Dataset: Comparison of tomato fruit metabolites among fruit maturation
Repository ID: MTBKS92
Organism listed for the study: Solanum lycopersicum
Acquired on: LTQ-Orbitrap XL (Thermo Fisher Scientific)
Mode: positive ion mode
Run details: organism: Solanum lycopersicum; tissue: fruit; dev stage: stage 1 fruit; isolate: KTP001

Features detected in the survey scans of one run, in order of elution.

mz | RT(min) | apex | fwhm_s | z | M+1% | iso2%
578.310 | 0.19 | 3.5e4 | 11 | - | - | -
578.013 | 0.35 | 4.6e4 | 11 | - | - | -
199.300 | 0.38 | 6.9e4 | 17 | - | - | -
327.075 | 0.44 | 5.5e4 | 21 | - | - | -
103.112 | 0.48 | 1.8e5 | 32 | - | - | -
577.889 | 0.69 | 5.3e4 | 13 | - | - | -
327.092 | 0.70 | 1.9e5 | 14 | - | - | -
199.297 | 0.70 | 1.9e5 | 7 | - | - | -
249.046 | 0.70 | 1.8e5 | 12 | - | - | -
578.015 | 0.70 | 1.0e5 | 10 | - | - | -
577.960 | 0.70 | 8.9e4 | 6 | - | - | -
577.799 | 0.70 | 6.9e4 | 13 | - | - | -
577.812 | 0.70 | 6.4e4 | 11 | - | - | -
578.183 | 0.70 | 4.9e4 | 18 | - | - | -
199.314 | 0.70 | 4.3e4 | 6 | - | - | -
346.957 | 0.70 | 3.4e4 | 9 | - | - | -
187.082 | 0.72 | 2.5e5 | 6 | - | - | -
296.943 | 0.72 | 2.4e5 | 5 | - | - | -
102.970 | 0.72 | 2.4e5 | 6 | - | - | -
261.031 | 0.72 | 2.3e5 | 5 | - | - | -
258.998 | 0.72 | 2.3e5 | 5 | - | - | -
385.926 | 0.72 | 2.3e5 | 5 | - | - | -
152.032 | 0.72 | 2.3e5 | 7 | - | - | -
400.939 | 0.72 | 2.2e5 | 5 | - | - | -
102.034 | 0.72 | 2.2e5 | 11 | - | - | -
309.974 | 0.72 | 2.1e5 | 5 | - | - | -
145.017 | 0.72 | 2.1e5 | 5 | - | - | -
227.984 | 0.72 | 1.9e5 | 5 | - | - | -
122.532 | 0.72 | 1.9e5 | 6 | - | - | -
112.112 | 0.72 | 1.8e5 | 9 | - | - | -
577.949 | 0.72 | 1.7e5 | 6 | - | - | -
189.097 | 0.72 | 1.7e5 | 5 | - | - | -
107.001 | 0.72 | 1.6e5 | 5 | - | - | -
327.087 | 0.72 | 1.6e5 | 6 | - | - | -
228.968 | 0.72 | 1.6e5 | 5 | - | - | -
298.940 | 0.72 | 1.6e5 | 5 | - | - | -
106.004 | 0.72 | 1.5e5 | 5 | - | - | -
190.065 | 0.72 | 1.5e5 | 7 | - | - | -
190.057 | 0.72 | 1.4e5 | 10 | - | - | -
186.044 | 0.72 | 1.4e5 | 6 | - | - | -
143.997 | 0.72 | 1.3e5 | 6 | - | - | -
255.939 | 0.72 | 1.3e5 | 6 | - | - | -
257.977 | 0.72 | 1.3e5 | 5 | - | - | -
190.061 | 0.72 | 1.3e5 | 7 | - | - | -
113.532 | 0.72 | 1.3e5 | 5 | - | - | -
190.044 | 0.72 | 1.2e5 | 7 | - | - | -
129.979 | 0.72 | 1.2e5 | 5 | - | - | -
190.036 | 0.72 | 1.2e5 | 9 | - | - | -
199.288 | 0.72 | 1.1e5 | 7 | - | - | -
190.082 | 0.72 | 1.1e5 | 10 | - | - | -
286.958 | 0.72 | 9.6e4 | 7 | - | - | -
190.085 | 0.72 | 9.6e4 | 7 | - | - | -
231.035 | 0.72 | 9.5e4 | 6 | - | - | -
174.025 | 0.72 | 9.4e4 | 6 | - | - | -
197.041 | 0.72 | 9.4e4 | 5 | - | - | -
353.947 | 0.72 | 9.4e4 | 5 | - | - | -
263.933 | 0.72 | 9.3e4 | 5 | - | - | -
198.503 | 0.72 | 8.9e4 | 6 | - | - | -
577.752 | 0.72 | 8.8e4 | 7 | - | - | -
149.048 | 0.72 | 8.6e4 | 5 | - | - | -
125.038 | 0.72 | 8.0e4 | 5 | - | - | -
457.066 | 0.72 | 7.5e4 | 7 | - | - | -
327.081 | 0.72 | 7.0e4 | 30 | - | - | -
188.077 | 0.72 | 6.9e4 | 5 | - | - | -
658.174 | 0.72 | 6.6e4 | 7 | - | - | -
190.024 | 0.72 | 6.5e4 | 7 | - | - | -
190.098 | 0.72 | 6.5e4 | 7 | - | - | -
199.285 | 0.72 | 6.3e4 | 20 | - | - | -
190.019 | 0.72 | 5.5e4 | 28 | - | - | -
254.942 | 0.72 | 5.3e4 | 5 | - | - | -
199.306 | 0.72 | 5.2e4 | 8 | - | - | -
190.008 | 0.72 | 3.4e4 | 24 | - | - | -
198.492 | 0.72 | 3.2e4 | 6 | - | - | -
577.836 | 0.74 | 2.0e5 | 11 | - | - | -
112.087 | 0.74 | 1.6e5 | 8 | - | - | -
160.993 | 0.74 | 1.4e5 | 6 | - | - | -
190.068 | 0.74 | 1.4e5 | 7 | - | - | -
190.040 | 0.74 | 1.1e5 | 9 | - | - | -
190.077 | 0.74 | 1.1e5 | 9 | - | - | -
214.918 | 0.74 | 1.0e5 | 5 | - | - | -
577.900 | 0.74 | 9.5e4 | 13 | - | - | -
199.291 | 0.74 | 8.8e4 | 14 | - | - | -
190.088 | 0.74 | 7.9e4 | 11 | - | - | -
190.091 | 0.74 | 7.8e4 | 7 | - | - | -
234.181 | 0.74 | 7.4e4 | 8 | - | - | -
149.953 | 0.74 | 7.1e4 | 6 | - | - | -
199.212 | 0.74 | 6.5e4 | 6 | - | - | -
577.703 | 0.74 | 6.4e4 | 7 | - | - | -
198.497 | 0.74 | 6.2e4 | 9 | - | - | -
199.375 | 0.74 | 5.0e4 | 11 | - | - | -
199.281 | 0.74 | 4.0e4 | 10 | - | - | -
190.112 | 0.74 | 3.3e4 | 6 | - | - | -
160.181 | 0.76 | 1.8e5 | 9 | - | - | -
578.156 | 0.76 | 1.1e5 | 30 | - | - | -
110.071 | 0.76 | 1.1e5 | 8 | - | - | -
578.220 | 0.76 | 1.0e5 | 10 | - | - | -
578.060 | 0.76 | 6.7e4 | 12 | - | - | -
194.033 | 0.81 | 1.4e5 | 7 | - | - | -
429.240 | 0.81 | 1.4e5 | 5 | - | - | -
183.960 | 0.81 | 1.1e5 | 5 | - | - | -
